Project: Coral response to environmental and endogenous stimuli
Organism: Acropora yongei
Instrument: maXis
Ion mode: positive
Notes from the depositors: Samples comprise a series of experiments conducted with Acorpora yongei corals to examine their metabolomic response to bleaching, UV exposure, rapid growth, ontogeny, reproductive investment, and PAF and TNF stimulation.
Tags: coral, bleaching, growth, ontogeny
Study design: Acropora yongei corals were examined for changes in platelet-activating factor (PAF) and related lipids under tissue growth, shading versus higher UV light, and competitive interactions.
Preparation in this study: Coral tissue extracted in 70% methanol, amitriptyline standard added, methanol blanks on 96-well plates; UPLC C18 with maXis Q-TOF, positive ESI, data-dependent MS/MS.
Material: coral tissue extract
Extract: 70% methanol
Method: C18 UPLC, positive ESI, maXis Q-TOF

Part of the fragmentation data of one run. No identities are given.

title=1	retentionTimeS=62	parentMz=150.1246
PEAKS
m=91.0570 i=14; m=92.0586 i=9; m=103.0565 i=14; m=107.0784 i=12;
m=108.0857 i=13; m=120.0805 i=39; m=121.0816 i=10; m=124.0759 i=14;
m=130.0607 i=13; m=133.0784 i=12; m=134.0952 i=44; m=135.0323 i=14;
m=135.1038 i=100; m=136.1070 i=15; m=150.1255 i=12

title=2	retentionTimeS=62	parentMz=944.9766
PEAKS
m=46.0436 i=10; m=57.0313 i=18; m=66.9836 i=8; m=160.0357 i=23;
m=399.6587 i=22; m=748.5953 i=15; m=850.0578 i=17; m=936.4559 i=21;
m=942.8369 i=12; m=943.4114 i=7; m=944.9902 i=100

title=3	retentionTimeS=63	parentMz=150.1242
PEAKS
m=83.9947 i=4; m=94.0687 i=8; m=96.0790 i=8; m=106.9611 i=9;
m=107.0743 i=7; m=116.9308 i=7; m=118.0763 i=10; m=119.0710 i=8;
m=120.0805 i=33; m=134.0973 i=91; m=134.8197 i=7; m=135.1048 i=100;
m=135.1364 i=4; m=135.9613 i=8; m=136.1107 i=16

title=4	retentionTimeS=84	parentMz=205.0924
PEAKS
m=91.0537 i=21; m=102.9710 i=16; m=103.0862 i=14; m=115.0575 i=17;
m=117.0584 i=30; m=118.0642 i=100; m=130.0685 i=13; m=131.0725 i=18;
m=142.0650 i=15; m=143.0711 i=16; m=144.0788 i=34; m=146.0597 i=31;
m=147.0646 i=17; m=154.9607 i=17; m=155.0573 i=14; m=159.0864 i=17;
m=170.0576 i=27; m=175.9751 i=15

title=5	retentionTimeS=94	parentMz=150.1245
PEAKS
m=68.9325 i=9; m=107.0722 i=13; m=120.0808 i=24; m=120.1308 i=5;
m=121.0859 i=14; m=132.0779 i=14; m=134.0951 i=60; m=134.9449 i=11;
m=135.1038 i=100; m=136.1060 i=20; m=136.1283 i=6; m=150.1268 i=27

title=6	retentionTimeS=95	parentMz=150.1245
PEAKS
m=63.0147 i=4; m=98.9045 i=12; m=106.0656 i=7; m=118.0655 i=6;
m=119.0731 i=8; m=120.0809 i=25; m=121.0816 i=18; m=127.9202 i=4;
m=134.0970 i=40; m=134.9398 i=5; m=135.1038 i=100; m=136.1087 i=11;
m=146.9488 i=3

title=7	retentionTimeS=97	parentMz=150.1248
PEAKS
m=90.9792 i=18; m=105.0575 i=14; m=107.0751 i=23; m=117.0707 i=18;
m=118.0654 i=21; m=120.0797 i=40; m=134.0941 i=88; m=134.9435 i=26;
m=135.1035 i=100; m=135.1757 i=7; m=135.9380 i=10; m=136.1025 i=12;
m=137.1239 i=8; m=150.1279 i=40

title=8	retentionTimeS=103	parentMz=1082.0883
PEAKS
m=127.0573 i=13; m=143.0760 i=12; m=144.0804 i=78; m=145.0806 i=12;
m=146.9728 i=8; m=157.0885 i=24; m=158.0928 i=14; m=161.1069 i=100;
m=162.1084 i=23; m=852.8502 i=8; m=886.6964 i=14; m=891.4851 i=10;
m=902.7330 i=9; m=922.0167 i=14; m=923.0443 i=8; m=940.0698 i=11;
m=944.0157 i=9; m=999.0059 i=13

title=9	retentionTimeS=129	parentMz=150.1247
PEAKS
m=93.0733 i=13; m=93.1290 i=8; m=94.0667 i=18; m=101.9477 i=13;
m=105.0595 i=11; m=106.0657 i=12; m=108.0773 i=5; m=116.0629 i=13;
m=116.9307 i=10; m=117.0706 i=14; m=118.0678 i=14; m=120.0834 i=30;
m=134.0954 i=88; m=135.1035 i=100; m=136.1100 i=31; m=150.1285 i=44

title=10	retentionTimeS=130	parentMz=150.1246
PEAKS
m=103.0478 i=14; m=106.0664 i=13; m=107.0848 i=17; m=116.9307 i=7;
m=119.0723 i=10; m=120.0826 i=21; m=121.0903 i=10; m=132.0861 i=18;
m=134.0993 i=70; m=135.1028 i=100; m=136.1067 i=10; m=136.9911 i=5;
m=137.1262 i=5; m=150.1285 i=14

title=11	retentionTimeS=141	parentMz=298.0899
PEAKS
m=98.1045 i=20; m=103.0215 i=14; m=105.0697 i=14; m=136.0604 i=100;
m=140.9960 i=16; m=152.0536 i=13; m=163.9743 i=18; m=166.9386 i=15;
m=201.9090 i=21; m=215.0286 i=22; m=215.0594 i=13; m=216.9372 i=13;
m=222.9253 i=16; m=230.9114 i=14; m=253.0749 i=15; m=266.9464 i=16;
m=269.8448 i=12; m=292.9074 i=12

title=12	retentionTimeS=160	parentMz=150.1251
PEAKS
m=86.9122 i=4; m=91.0570 i=6; m=103.0538 i=5; m=105.0595 i=5;
m=108.0774 i=9; m=118.0632 i=8; m=120.0805 i=28; m=121.0815 i=7;
m=134.0957 i=56; m=134.1641 i=5; m=134.9952 i=7; m=135.0183 i=4;
m=135.1027 i=100; m=135.1247 i=8; m=136.1042 i=31; m=137.0423 i=5;
m=148.1093 i=8; m=150.1263 i=27

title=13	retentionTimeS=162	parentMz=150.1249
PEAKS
m=91.0531 i=7; m=92.9025 i=7; m=94.0647 i=10; m=103.0579 i=10;
m=104.8699 i=11; m=107.0748 i=12; m=116.9305 i=20; m=118.0848 i=7;
m=119.0708 i=7; m=120.0800 i=9; m=121.0808 i=14; m=134.0956 i=65;
m=135.1036 i=100; m=135.1386 i=6; m=135.8474 i=5; m=136.1070 i=62;
m=137.1472 i=8; m=150.1285 i=6

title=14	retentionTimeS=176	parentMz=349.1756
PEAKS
m=98.9916 i=67; m=101.9537 i=76; m=140.0736 i=64; m=145.0635 i=100;
m=147.0742 i=63; m=156.9140 i=79; m=159.0452 i=68; m=185.0520 i=60;
m=200.8838 i=79; m=201.0023 i=71; m=206.9597 i=61; m=220.8917 i=67;
m=232.9330 i=64; m=247.1330 i=75; m=258.9179 i=84; m=290.9456 i=61;
m=305.1479 i=67; m=320.2370 i=72

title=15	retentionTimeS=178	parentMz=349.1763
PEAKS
m=99.0925 i=85; m=100.9695 i=100; m=155.0052 i=84; m=175.9196 i=100;
m=189.0201 i=75; m=219.0116 i=74; m=232.9177 i=66; m=232.9451 i=84;
m=241.8523 i=74; m=251.1159 i=97; m=258.1371 i=66; m=258.1754 i=71;
m=266.0075 i=67; m=272.9299 i=69; m=289.1390 i=80; m=289.8603 i=97;
m=293.1698 i=72; m=321.9272 i=85

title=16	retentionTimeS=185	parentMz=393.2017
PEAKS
m=120.0817 i=66; m=121.0837 i=77; m=135.0809 i=100; m=137.1030 i=61;
m=149.0260 i=67; m=159.0910 i=64; m=209.1154 i=60; m=231.1112 i=90;
m=241.0794 i=80; m=268.1836 i=70; m=269.8908 i=62; m=284.1089 i=62;
m=286.1319 i=60; m=291.0883 i=87; m=308.8303 i=65; m=320.9391 i=62;
m=337.1613 i=75; m=343.2104 i=67

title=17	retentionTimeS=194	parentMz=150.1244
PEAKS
m=91.0531 i=7; m=105.0717 i=4; m=107.0721 i=5; m=109.0872 i=4;
m=118.0610 i=8; m=118.0773 i=7; m=119.0730 i=5; m=120.0815 i=43;
m=121.0792 i=7; m=122.0557 i=7; m=134.0962 i=95; m=135.1031 i=100;
m=135.1709 i=3; m=136.1071 i=17; m=138.0950 i=7; m=148.1129 i=6;
m=150.1268 i=21

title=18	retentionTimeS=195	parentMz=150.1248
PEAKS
m=91.0555 i=7; m=94.0608 i=4; m=107.0762 i=5; m=108.0794 i=4;
m=117.0598 i=5; m=120.0813 i=19; m=122.0943 i=10; m=123.0714 i=7;
m=127.9719 i=6; m=132.0769 i=6; m=133.0828 i=4; m=134.0974 i=45;
m=134.9469 i=5; m=135.1045 i=100; m=136.1066 i=14; m=139.0977 i=7;
m=148.1089 i=5; m=150.1276 i=10

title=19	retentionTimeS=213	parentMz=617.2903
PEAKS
m=104.0542 i=18; m=115.0381 i=20; m=123.9405 i=23; m=145.0730 i=27;
m=159.0919 i=40; m=270.1194 i=21; m=314.1264 i=20; m=361.1162 i=21;
m=472.7430 i=22; m=499.2663 i=19; m=520.2804 i=19; m=529.2847 i=21;
m=532.0166 i=20; m=552.7845 i=20; m=609.3021 i=22; m=609.7886 i=20;
m=615.3412 i=25; m=617.2983 i=100

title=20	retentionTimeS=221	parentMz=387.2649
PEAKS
m=113.0637 i=20; m=120.0740 i=19; m=167.9892 i=17; m=180.1254 i=18;
m=189.0035 i=20; m=197.8713 i=15; m=205.1326 i=100; m=220.1379 i=15;
m=221.1311 i=19; m=261.0965 i=16; m=277.1576 i=18; m=279.1324 i=15;
m=289.1016 i=18; m=289.1828 i=24; m=295.8848 i=17; m=309.8799 i=18;
m=316.8481 i=17; m=357.2577 i=14

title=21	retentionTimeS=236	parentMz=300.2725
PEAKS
m=119.9651 i=15; m=140.1431 i=100; m=142.1517 i=17; m=145.9638 i=15;
m=164.9417 i=15; m=171.1266 i=17; m=172.0088 i=15; m=188.9163 i=15;
m=198.0760 i=15; m=208.1669 i=14; m=209.1489 i=19; m=211.9308 i=17;
m=235.1653 i=14; m=254.9180 i=17; m=260.9298 i=17; m=263.7318 i=42;
m=264.2377 i=16; m=283.0567 i=15

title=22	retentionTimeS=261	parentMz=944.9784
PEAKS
m=199.0463 i=35; m=347.2186 i=33; m=500.9135 i=37; m=576.8915 i=41;
m=578.6280 i=28; m=588.9275 i=26; m=626.0996 i=31; m=771.6998 i=42;
m=774.9097 i=42; m=783.7543 i=40; m=785.8952 i=36; m=808.6697 i=27;
m=821.8412 i=27; m=829.7848 i=34; m=880.6509 i=36; m=890.3750 i=29;
m=895.1677 i=28; m=944.9778 i=100

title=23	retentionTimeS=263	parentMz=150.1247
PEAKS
m=91.0665 i=3; m=93.0684 i=4; m=94.9800 i=4; m=104.9943 i=3;
m=106.0655 i=7; m=107.0717 i=6; m=108.0783 i=3; m=110.0957 i=3;
m=118.0712 i=6; m=120.0804 i=16; m=121.0877 i=4; m=122.0907 i=3;
m=133.0898 i=3; m=134.0959 i=41; m=135.1035 i=100; m=136.1078 i=10;
m=148.1187 i=3; m=150.1267 i=19

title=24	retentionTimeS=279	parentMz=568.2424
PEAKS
m=127.0326 i=16; m=137.0620 i=45; m=167.0312 i=13; m=231.0959 i=17;
m=231.1763 i=27; m=277.1783 i=100; m=278.1824 i=20; m=279.1859 i=20;
m=280.1111 i=13; m=297.1428 i=20; m=338.1558 i=14; m=351.2135 i=81;
m=352.2210 i=14; m=365.1452 i=16; m=365.2048 i=19; m=383.2415 i=15;
m=384.2365 i=14; m=470.7982 i=14

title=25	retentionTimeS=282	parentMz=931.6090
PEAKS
m=120.0808 i=4; m=337.2520 i=7; m=412.1198 i=4; m=412.2838 i=38;
m=413.2898 i=15; m=414.2942 i=5; m=430.2936 i=88; m=431.2975 i=26;
m=432.2972 i=4; m=433.3075 i=4; m=448.3062 i=44; m=449.3078 i=13;
m=466.3155 i=100; m=466.4070 i=4; m=467.3184 i=34; m=468.3154 i=6;
m=617.2478 i=4; m=731.6981 i=4

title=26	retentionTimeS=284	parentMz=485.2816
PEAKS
m=137.0587 i=12; m=227.1918 i=14; m=229.1398 i=11; m=266.1765 i=11;
m=304.2032 i=12; m=337.1759 i=13; m=399.8694 i=12; m=412.2858 i=100;
m=413.2891 i=16; m=421.1658 i=11; m=430.2973 i=25; m=430.7109 i=11;
m=431.2994 i=11; m=439.8871 i=10; m=466.3120 i=18; m=467.7719 i=11;
m=476.7936 i=13; m=483.2629 i=13

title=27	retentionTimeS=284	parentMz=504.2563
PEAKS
m=157.0138 i=14; m=184.0710 i=18; m=213.1580 i=13; m=223.0979 i=13;
m=229.8482 i=13; m=236.9657 i=12; m=272.9727 i=13; m=306.8748 i=11;
m=307.1259 i=17; m=331.0935 i=11; m=347.0776 i=13; m=390.3322 i=12;
m=391.1701 i=11; m=435.9847 i=14; m=446.2375 i=13; m=486.2512 i=38;
m=502.2907 i=13; m=504.2630 i=100

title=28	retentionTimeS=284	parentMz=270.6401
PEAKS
m=113.9820 i=86; m=117.9984 i=73; m=121.1034 i=100; m=123.0803 i=74;
m=142.0401 i=93; m=153.0246 i=78; m=159.0728 i=69; m=174.8996 i=71;
m=178.9955 i=75; m=193.0443 i=74; m=207.0800 i=64; m=217.1103 i=88;
m=228.9440 i=70; m=235.1220 i=69; m=243.0951 i=82; m=244.0797 i=70;
m=244.1292 i=85; m=253.1389 i=84

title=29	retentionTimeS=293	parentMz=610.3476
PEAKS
m=104.1112 i=21; m=125.0621 i=18; m=132.1028 i=34; m=223.0950 i=18;
m=240.0393 i=18; m=252.1011 i=18; m=313.2141 i=17; m=333.0775 i=16;
m=361.1963 i=17; m=425.2491 i=17; m=433.8808 i=18; m=457.9759 i=17;
m=465.9533 i=17; m=524.2831 i=100; m=524.3519 i=23; m=525.2839 i=62;
m=576.3684 i=24; m=610.3466 i=18

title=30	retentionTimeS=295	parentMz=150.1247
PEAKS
m=91.0589 i=3; m=94.0648 i=3; m=105.0588 i=3; m=105.0706 i=3;
m=106.0669 i=6; m=107.0723 i=6; m=107.0897 i=3; m=109.0833 i=3;
m=111.1275 i=3; m=117.0728 i=3; m=120.0795 i=31; m=121.0881 i=4;
m=133.0898 i=4; m=134.0963 i=54; m=135.1040 i=100; m=136.1073 i=17;
m=137.1379 i=3; m=148.1139 i=3

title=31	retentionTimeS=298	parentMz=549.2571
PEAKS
m=156.0427 i=58; m=184.0355 i=58; m=184.0755 i=88; m=185.0439 i=100;
m=209.0798 i=66; m=229.1578 i=53; m=236.1606 i=61; m=323.9766 i=70;
m=357.1096 i=85; m=371.4035 i=55; m=408.9781 i=60; m=439.1536 i=64;
m=445.2542 i=59; m=448.8814 i=59; m=452.8663 i=57; m=462.2058 i=54;
m=516.2667 i=58; m=547.2402 i=58

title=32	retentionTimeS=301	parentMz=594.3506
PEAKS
m=104.1064 i=100; m=129.0729 i=31; m=132.1034 i=43; m=178.1049 i=35;
m=183.1132 i=32; m=198.1234 i=27; m=246.9140 i=38; m=252.1261 i=28;
m=289.0747 i=28; m=333.1425 i=29; m=371.0736 i=41; m=416.2314 i=28;
m=425.2555 i=32; m=428.9571 i=29; m=467.2509 i=28; m=525.8197 i=28;
m=567.1290 i=29; m=576.3506 i=64

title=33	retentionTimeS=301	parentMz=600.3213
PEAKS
m=98.9816 i=20; m=157.1060 i=16; m=179.1359 i=14; m=181.1285 i=15;
m=183.1671 i=16; m=184.0735 i=100; m=185.0761 i=19; m=223.1417 i=17;
m=225.1236 i=17; m=240.0975 i=15; m=283.1033 i=15; m=285.1933 i=17;
m=321.2063 i=16; m=334.8992 i=15; m=347.9678 i=17; m=408.1131 i=15;
m=435.1787 i=17; m=499.2487 i=16

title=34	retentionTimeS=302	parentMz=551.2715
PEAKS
m=97.0292 i=23; m=180.9678 i=21; m=183.9571 i=20; m=235.0700 i=25;
m=261.1514 i=23; m=300.9214 i=19; m=307.0943 i=21; m=358.1359 i=35;
m=360.1283 i=23; m=364.8853 i=33; m=407.8679 i=28; m=413.1581 i=19;
m=437.1487 i=20; m=441.1691 i=28; m=442.1790 i=25; m=478.2502 i=19;
m=493.2637 i=19; m=549.2662 i=100

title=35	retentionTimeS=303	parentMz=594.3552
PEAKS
m=104.1077 i=33; m=105.0820 i=15; m=105.1085 i=16; m=109.1039 i=23;
m=129.0956 i=21; m=132.1013 i=35; m=139.1213 i=16; m=157.0961 i=17;
m=201.0588 i=16; m=278.1461 i=15; m=281.0479 i=19; m=337.1247 i=16;
m=381.8233 i=18; m=394.8906 i=16; m=449.2611 i=16; m=510.5130 i=19;
m=576.3428 i=25; m=594.3612 i=100

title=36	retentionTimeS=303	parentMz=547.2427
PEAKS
m=151.0370 i=43; m=184.0760 i=61; m=203.0106 i=44; m=211.1232 i=50;
m=214.1703 i=55; m=259.0864 i=100; m=279.0762 i=50; m=285.1128 i=45;
m=295.0984 i=47; m=303.1628 i=48; m=331.0920 i=54; m=331.2601 i=55;
m=352.2167 i=54; m=358.1282 i=47; m=359.1314 i=45; m=402.2567 i=47;
m=443.1027 i=43; m=498.5022 i=51

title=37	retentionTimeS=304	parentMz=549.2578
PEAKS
m=104.1051 i=53; m=147.1105 i=49; m=157.0513 i=47; m=203.0731 i=54;
m=259.0774 i=75; m=279.0831 i=40; m=281.0948 i=46; m=293.0509 i=45;
m=358.1155 i=44; m=359.1313 i=93; m=379.1528 i=38; m=379.2032 i=43;
m=387.2134 i=40; m=406.3046 i=39; m=434.5276 i=54; m=442.1860 i=50;
m=547.1895 i=39; m=547.2471 i=100

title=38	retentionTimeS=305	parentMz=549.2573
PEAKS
m=104.1072 i=48; m=121.0991 i=43; m=131.0134 i=50; m=142.9382 i=44;
m=149.0965 i=41; m=157.0787 i=46; m=163.0431 i=39; m=169.0928 i=37;
m=184.0672 i=38; m=236.1272 i=49; m=281.1282 i=43; m=291.1021 i=39;
m=323.1750 i=36; m=335.2640 i=35; m=359.1277 i=44; m=417.8644 i=38;
m=442.1777 i=35; m=547.2481 i=100

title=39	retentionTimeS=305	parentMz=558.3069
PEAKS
m=69.0168 i=10; m=104.1051 i=13; m=124.9976 i=14; m=139.0768 i=11;
m=150.1067 i=9; m=151.0665 i=11; m=184.0712 i=100; m=185.0751 i=15;
m=194.0301 i=13; m=216.0210 i=11; m=239.1306 i=9; m=240.0886 i=12;
m=258.1182 i=9; m=269.8877 i=10; m=320.8644 i=13; m=370.9591 i=10;
m=388.0553 i=10; m=393.1409 i=11

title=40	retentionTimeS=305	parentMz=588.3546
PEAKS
m=97.0705 i=15; m=104.1072 i=12; m=133.1083 i=12; m=166.0555 i=13;
m=184.0725 i=100; m=185.0733 i=15; m=203.1441 i=11; m=240.1010 i=13;
m=269.1264 i=16; m=299.1258 i=17; m=327.1872 i=12; m=333.2337 i=15;
m=350.2924 i=14; m=369.1865 i=13; m=375.1488 i=14; m=406.1982 i=13;
m=419.1917 i=12; m=529.2990 i=12

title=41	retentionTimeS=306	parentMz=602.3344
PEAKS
m=104.1087 i=28; m=109.0645 i=12; m=124.9953 i=12; m=147.1178 i=10;
m=155.1014 i=11; m=176.0624 i=11; m=184.0733 i=100; m=185.0792 i=11;
m=197.1372 i=13; m=199.1559 i=10; m=201.9545 i=10; m=273.0387 i=10;
m=335.2057 i=11; m=401.2598 i=13; m=421.2932 i=19; m=422.2205 i=14;
m=470.0304 i=10; m=470.9369 i=15

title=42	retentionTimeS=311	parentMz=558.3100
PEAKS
m=107.9657 i=11; m=124.9997 i=22; m=149.1280 i=11; m=184.0732 i=100;
m=185.0765 i=14; m=235.0304 i=14; m=237.1158 i=13; m=258.1107 i=16;
m=305.1653 i=11; m=331.1151 i=15; m=339.1373 i=13; m=400.9166 i=13;
m=416.8273 i=16; m=430.2153 i=13; m=439.4112 i=14; m=479.2257 i=11;
m=498.2310 i=12; m=540.3062 i=13

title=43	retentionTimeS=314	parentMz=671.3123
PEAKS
m=104.1071 i=74; m=136.0750 i=74; m=150.0554 i=71; m=159.1180 i=71;
m=211.0712 i=74; m=216.1320 i=78; m=243.9409 i=82; m=267.1482 i=72;
m=309.1591 i=69; m=321.2458 i=67; m=334.1169 i=68; m=337.2381 i=69;
m=339.2072 i=67; m=502.8619 i=67; m=509.2773 i=100; m=523.2540 i=72;
m=523.8187 i=69; m=574.9191 i=67

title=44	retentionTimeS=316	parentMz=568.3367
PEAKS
m=104.1066 i=14; m=120.0807 i=6; m=133.1060 i=6; m=146.9803 i=6;
m=178.1042 i=9; m=185.0386 i=9; m=239.0875 i=6; m=247.1646 i=6;
m=285.0794 i=8; m=338.2111 i=6; m=341.2630 i=6; m=385.1167 i=7;
m=415.3257 i=8; m=442.2415 i=100; m=443.2484 i=21; m=444.2510 i=6;
m=454.9995 i=7; m=550.4671 i=6

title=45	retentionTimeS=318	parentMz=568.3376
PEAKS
m=104.1060 i=14; m=132.1012 i=100; m=178.1093 i=7; m=234.1382 i=9;
m=253.1035 i=7; m=306.1559 i=53; m=307.1531 i=14; m=307.1577 i=13;
m=360.2018 i=7; m=361.2083 i=58; m=362.2179 i=10; m=390.2092 i=8;
m=393.1898 i=7; m=400.2434 i=8; m=422.4736 i=9; m=442.2609 i=7;
m=550.3346 i=9; m=551.3442 i=14

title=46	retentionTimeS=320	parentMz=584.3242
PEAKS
m=119.0817 i=11; m=131.0474 i=11; m=137.0609 i=10; m=153.0860 i=10;
m=184.0724 i=100; m=185.0703 i=12; m=215.1061 i=12; m=265.1415 i=11;
m=349.1419 i=10; m=358.8961 i=10; m=365.8401 i=10; m=377.1322 i=11;
m=387.0126 i=10; m=396.2004 i=10; m=426.2657 i=11; m=471.0960 i=10;
m=479.2255 i=10; m=582.3674 i=12

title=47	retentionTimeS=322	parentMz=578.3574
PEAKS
m=104.1077 i=90; m=105.1106 i=17; m=132.1009 i=56; m=178.1039 i=12;
m=184.0751 i=21; m=194.0826 i=10; m=252.1547 i=14; m=263.1203 i=11;
m=293.1564 i=12; m=396.2800 i=11; m=441.2698 i=11; m=455.5471 i=14;
m=468.0948 i=11; m=478.8992 i=15; m=559.8873 i=13; m=560.3566 i=100;
m=561.3646 i=47; m=562.3658 i=21

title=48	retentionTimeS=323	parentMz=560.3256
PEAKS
m=125.0042 i=7; m=133.0807 i=9; m=158.9650 i=7; m=166.0862 i=13;
m=184.0719 i=100; m=185.0764 i=8; m=200.9488 i=7; m=237.0883 i=8;
m=280.1978 i=7; m=287.1225 i=9; m=290.1181 i=9; m=328.9280 i=7;
m=335.2128 i=7; m=355.9729 i=8; m=419.1100 i=7; m=447.2724 i=8;
m=481.0924 i=7; m=493.0387 i=9

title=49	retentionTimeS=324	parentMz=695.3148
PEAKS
m=175.0338 i=15; m=216.9255 i=18; m=220.1410 i=16; m=226.9548 i=20;
m=281.0944 i=15; m=325.1596 i=14; m=337.0697 i=16; m=355.0345 i=14;
m=402.9713 i=13; m=418.8897 i=13; m=419.9983 i=13; m=505.8201 i=14;
m=528.0353 i=19; m=633.1652 i=13; m=664.7833 i=13; m=690.1011 i=15;
m=693.2571 i=13; m=695.3192 i=100

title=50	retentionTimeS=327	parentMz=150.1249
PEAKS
m=89.1077 i=3; m=91.0542 i=5; m=97.1215 i=3; m=105.0703 i=3;
m=106.0660 i=7; m=107.0775 i=7; m=117.0685 i=3; m=119.0704 i=3;
m=120.0798 i=23; m=121.0826 i=6; m=122.0975 i=5; m=134.0959 i=53;
m=134.1687 i=3; m=134.8774 i=3; m=135.0461 i=3; m=135.1041 i=100;
m=136.1055 i=12; m=150.1254 i=27

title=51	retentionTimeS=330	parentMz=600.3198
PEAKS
m=104.1089 i=11; m=139.0792 i=9; m=140.0831 i=11; m=146.9923 i=9;
m=183.0569 i=12; m=184.0718 i=100; m=185.0765 i=20; m=201.1267 i=9;
m=223.0742 i=9; m=225.1060 i=9; m=321.1639 i=10; m=334.1025 i=21;
m=385.2026 i=9; m=397.2514 i=9; m=415.2348 i=10; m=429.2009 i=9;
m=539.2521 i=18; m=585.3207 i=9

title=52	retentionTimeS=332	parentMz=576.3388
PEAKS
m=104.1076 i=81; m=111.0038 i=33; m=132.0988 i=61; m=133.1036 i=29;
m=184.0734 i=100; m=185.0738 i=30; m=241.0053 i=32; m=249.1521 i=30;
m=325.1241 i=31; m=335.1072 i=33; m=369.3126 i=32; m=377.2331 i=30;
m=378.0337 i=42; m=385.8824 i=32; m=423.1901 i=35; m=473.2544 i=30;
m=494.9098 i=30; m=506.8372 i=35

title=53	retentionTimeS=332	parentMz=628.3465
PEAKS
m=107.9658 i=17; m=120.9646 i=16; m=207.9961 i=25; m=211.2045 i=27;
m=285.2437 i=78; m=286.2444 i=26; m=303.2504 i=28; m=341.0644 i=21;
m=426.2456 i=15; m=427.2867 i=21; m=428.2754 i=21; m=428.3478 i=17;
m=445.2912 i=100; m=446.2960 i=42; m=525.2637 i=15; m=568.3435 i=20;
m=569.2884 i=49; m=570.2870 i=32

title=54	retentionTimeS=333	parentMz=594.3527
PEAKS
m=104.1047 i=29; m=132.1023 i=46; m=133.1028 i=26; m=176.0897 i=39;
m=194.9976 i=12; m=234.1306 i=23; m=267.1253 i=14; m=293.1382 i=18;
m=301.1321 i=14; m=306.1538 i=66; m=307.1547 i=18; m=346.1877 i=21;
m=387.2237 i=38; m=388.2242 i=20; m=468.2591 i=100; m=469.2635 i=21;
m=470.2617 i=20; m=576.3585 i=17

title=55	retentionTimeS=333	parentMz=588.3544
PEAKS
m=124.9985 i=16; m=167.1419 i=10; m=173.0176 i=12; m=177.1598 i=9;
m=179.1475 i=8; m=184.0728 i=100; m=185.0723 i=10; m=189.1652 i=9;
m=222.2070 i=10; m=304.2795 i=9; m=307.1154 i=9; m=331.2602 i=12;
m=349.2908 i=10; m=361.2716 i=10; m=389.1966 i=9; m=405.3003 i=16;
m=485.2580 i=21; m=588.3527 i=10

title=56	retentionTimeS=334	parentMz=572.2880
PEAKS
m=105.0657 i=19; m=129.0504 i=18; m=131.0835 i=40; m=142.0710 i=18;
m=145.1001 i=30; m=159.1181 i=19; m=173.0217 i=23; m=183.1134 i=18;
m=203.1740 i=19; m=239.1767 i=18; m=275.0549 i=19; m=295.2451 i=43;
m=313.2477 i=24; m=331.3219 i=18; m=358.2860 i=29; m=387.2884 i=100;
m=388.2895 i=37; m=472.7048 i=20

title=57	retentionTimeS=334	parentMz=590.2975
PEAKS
m=104.1086 i=21; m=119.0824 i=29; m=124.9998 i=15; m=133.0991 i=23;
m=135.1155 i=19; m=173.0224 i=17; m=184.0733 i=75; m=260.0494 i=21;
m=285.2596 i=23; m=306.1456 i=16; m=313.2560 i=25; m=331.2644 i=44;
m=387.2926 i=100; m=405.2955 i=35; m=503.2740 i=19; m=570.3541 i=18;
m=588.3665 i=18; m=590.3049 i=18

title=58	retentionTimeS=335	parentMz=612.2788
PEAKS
m=120.9667 i=15; m=131.0840 i=14; m=132.1068 i=13; m=135.1202 i=13;
m=207.9969 i=100; m=209.0004 i=21; m=225.1806 i=13; m=239.0505 i=16;
m=282.0513 i=14; m=300.9286 i=12; m=354.2479 i=12; m=387.2870 i=24;
m=388.2884 i=13; m=471.8960 i=13; m=575.2009 i=13; m=590.1599 i=12;
m=595.2915 i=15; m=596.2867 i=13

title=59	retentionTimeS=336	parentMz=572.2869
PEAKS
m=109.0646 i=26; m=118.0721 i=26; m=131.0857 i=47; m=143.0835 i=24;
m=173.0213 i=38; m=177.1256 i=26; m=178.1096 i=28; m=184.1042 i=25;
m=187.1564 i=27; m=197.1257 i=27; m=200.9491 i=24; m=207.1376 i=29;
m=227.1801 i=45; m=239.1892 i=25; m=297.2634 i=28; m=331.2497 i=24;
m=387.2861 i=100; m=443.8200 i=25

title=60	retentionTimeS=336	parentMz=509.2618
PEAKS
m=104.1078 i=100; m=111.0836 i=19; m=127.0351 i=20; m=132.1030 i=41;
m=159.0831 i=18; m=163.0712 i=20; m=167.0367 i=19; m=178.1077 i=23;
m=211.1524 i=19; m=251.1826 i=17; m=252.1489 i=19; m=288.8859 i=18;
m=349.0497 i=20; m=391.2376 i=20; m=393.1885 i=25; m=395.4846 i=29;
m=416.1457 i=20; m=509.2682 i=72

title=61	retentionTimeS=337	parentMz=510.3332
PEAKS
m=104.1069 i=100; m=105.0759 i=13; m=105.1099 i=23; m=121.0991 i=17;
m=123.1201 i=14; m=132.1034 i=53; m=158.9950 i=13; m=163.0735 i=10;
m=178.0802 i=13; m=178.1076 i=14; m=220.9273 i=13; m=251.0909 i=10;
m=252.1474 i=14; m=279.1461 i=10; m=279.1860 i=12; m=295.1497 i=12;
m=308.9002 i=13; m=395.1478 i=15

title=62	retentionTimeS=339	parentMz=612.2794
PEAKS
m=119.0903 i=7; m=120.9645 i=10; m=207.9960 i=100; m=409.2749 i=12;
m=411.9008 i=7; m=425.2646 i=11; m=426.2691 i=7; m=427.2812 i=7;
m=443.2859 i=7; m=444.2844 i=9; m=489.2430 i=9; m=507.2404 i=14;
m=509.6989 i=7; m=523.2385 i=8; m=551.2754 i=21; m=552.2774 i=9;
m=594.2766 i=8; m=610.3258 i=9

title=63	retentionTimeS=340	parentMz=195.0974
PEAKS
m=93.0331 i=12; m=94.0358 i=7; m=95.0499 i=39; m=98.0474 i=15;
m=101.9517 i=19; m=116.9286 i=15; m=118.0697 i=8; m=121.0274 i=100;
m=122.0327 i=15; m=122.9434 i=9; m=123.9517 i=12; m=126.8712 i=9;
m=133.0645 i=12; m=139.0403 i=12; m=140.0430 i=12; m=149.0648 i=9;
m=167.0647 i=11; m=176.9786 i=13

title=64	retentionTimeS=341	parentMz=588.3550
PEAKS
m=100.0398 i=10; m=145.1018 i=9; m=147.1120 i=8; m=161.1326 i=8;
m=169.1004 i=8; m=184.0727 i=100; m=185.0759 i=8; m=191.1453 i=15;
m=196.1090 i=9; m=219.1413 i=8; m=244.1761 i=9; m=286.2699 i=8;
m=356.1831 i=11; m=358.1878 i=9; m=369.1364 i=9; m=387.2830 i=14;
m=403.2847 i=24; m=405.3039 i=13

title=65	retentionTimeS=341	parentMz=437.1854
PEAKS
m=109.1020 i=62; m=121.1019 i=90; m=133.0945 i=59; m=135.1157 i=60;
m=158.0055 i=78; m=209.0494 i=69; m=213.1611 i=72; m=219.0561 i=82;
m=228.0568 i=68; m=265.1096 i=64; m=282.2672 i=62; m=285.9153 i=65;
m=303.1146 i=100; m=329.1160 i=60; m=334.0990 i=60; m=355.1551 i=73;
m=375.1875 i=62; m=407.1844 i=66

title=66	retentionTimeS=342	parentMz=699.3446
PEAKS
m=251.1037 i=97; m=283.0234 i=80; m=288.9162 i=80; m=331.2206 i=71;
m=343.1849 i=72; m=358.6591 i=97; m=377.1560 i=100; m=385.1949 i=92;
m=413.2437 i=72; m=437.1952 i=88; m=452.2149 i=78; m=472.8045 i=69;
m=543.2167 i=77; m=584.1900 i=77; m=595.2231 i=66; m=642.3331 i=75;
m=675.3242 i=77; m=687.5219 i=68

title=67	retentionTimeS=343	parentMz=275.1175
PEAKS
m=97.0299 i=26; m=98.9742 i=36; m=105.0729 i=18; m=112.9913 i=19;
m=122.0228 i=19; m=125.0175 i=19; m=131.0008 i=100; m=140.9866 i=25;
m=147.0319 i=47; m=149.0112 i=61; m=156.0355 i=81; m=158.9945 i=32;
m=173.0118 i=21; m=191.0220 i=26; m=203.0259 i=18; m=205.0406 i=28;
m=212.9467 i=24; m=217.0311 i=22

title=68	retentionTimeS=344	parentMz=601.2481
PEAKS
m=149.0527 i=15; m=183.0756 i=14; m=184.0737 i=100; m=185.1251 i=14;
m=227.1288 i=14; m=299.0719 i=28; m=300.0728 i=17; m=334.8958 i=16;
m=343.8927 i=15; m=346.1699 i=18; m=362.9607 i=20; m=394.8708 i=14;
m=435.0876 i=15; m=533.2717 i=38; m=534.2775 i=24; m=569.2117 i=16;
m=582.3940 i=28; m=589.2365 i=19

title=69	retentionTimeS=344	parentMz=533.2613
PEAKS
m=123.0427 i=43; m=123.1112 i=43; m=153.0036 i=45; m=156.0676 i=52;
m=184.0774 i=100; m=197.9191 i=44; m=202.0844 i=45; m=203.0521 i=91;
m=262.9185 i=52; m=276.0887 i=48; m=286.2422 i=49; m=310.9286 i=50;
m=334.0586 i=49; m=372.2266 i=46; m=400.9246 i=47; m=411.2834 i=55;
m=515.0600 i=69; m=531.3745 i=50

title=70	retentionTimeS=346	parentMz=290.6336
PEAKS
m=104.1138 i=33; m=114.0989 i=28; m=119.0862 i=26; m=125.0016 i=61;
m=131.0043 i=31; m=134.9930 i=25; m=135.9265 i=26; m=147.1111 i=29;
m=150.0603 i=26; m=162.9186 i=27; m=168.0385 i=34; m=184.0711 i=100;
m=205.0575 i=31; m=221.0487 i=28; m=241.1001 i=26; m=251.1004 i=26;
m=254.1194 i=26; m=261.0874 i=29

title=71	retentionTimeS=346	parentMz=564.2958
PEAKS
m=129.0527 i=21; m=133.0945 i=11; m=144.0562 i=12; m=146.9812 i=100;
m=158.9625 i=12; m=159.1156 i=12; m=175.1525 i=11; m=184.0302 i=11;
m=184.0734 i=18; m=216.1643 i=14; m=335.1837 i=11; m=359.2523 i=25;
m=362.8889 i=11; m=381.2364 i=31; m=505.2355 i=50; m=506.2309 i=22;
m=507.2328 i=26; m=564.2924 i=11

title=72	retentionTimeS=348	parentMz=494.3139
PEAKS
m=91.0552 i=8; m=97.0235 i=6; m=109.0999 i=7; m=114.9743 i=7;
m=120.0873 i=6; m=121.1013 i=6; m=125.0021 i=6; m=143.0857 i=10;
m=145.0540 i=6; m=159.1183 i=6; m=175.1462 i=7; m=184.0734 i=100;
m=185.0734 i=16; m=208.1038 i=8; m=267.1191 i=8; m=405.2613 i=13;
m=416.8480 i=6; m=476.3099 i=7

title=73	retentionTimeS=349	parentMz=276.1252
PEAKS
m=109.0222 i=14; m=111.0164 i=12; m=115.0276 i=14; m=119.0188 i=23;
m=119.0883 i=15; m=126.0253 i=12; m=131.0004 i=69; m=133.1030 i=12;
m=147.0322 i=45; m=149.0116 i=25; m=156.0349 i=100; m=158.9915 i=16;
m=167.0197 i=17; m=173.0203 i=13; m=191.0226 i=15; m=203.0201 i=31;
m=212.9411 i=13; m=221.0320 i=17

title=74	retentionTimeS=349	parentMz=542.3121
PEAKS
m=104.1076 i=24; m=123.0141 i=12; m=129.0164 i=13; m=146.9801 i=12;
m=166.0605 i=11; m=184.0739 i=100; m=185.0724 i=14; m=195.0292 i=12;
m=213.1057 i=12; m=258.1072 i=25; m=368.4562 i=21; m=395.4524 i=15;
m=395.4880 i=15; m=424.4723 i=17; m=432.8696 i=14; m=465.3389 i=13;
m=480.8435 i=18; m=482.2498 i=13
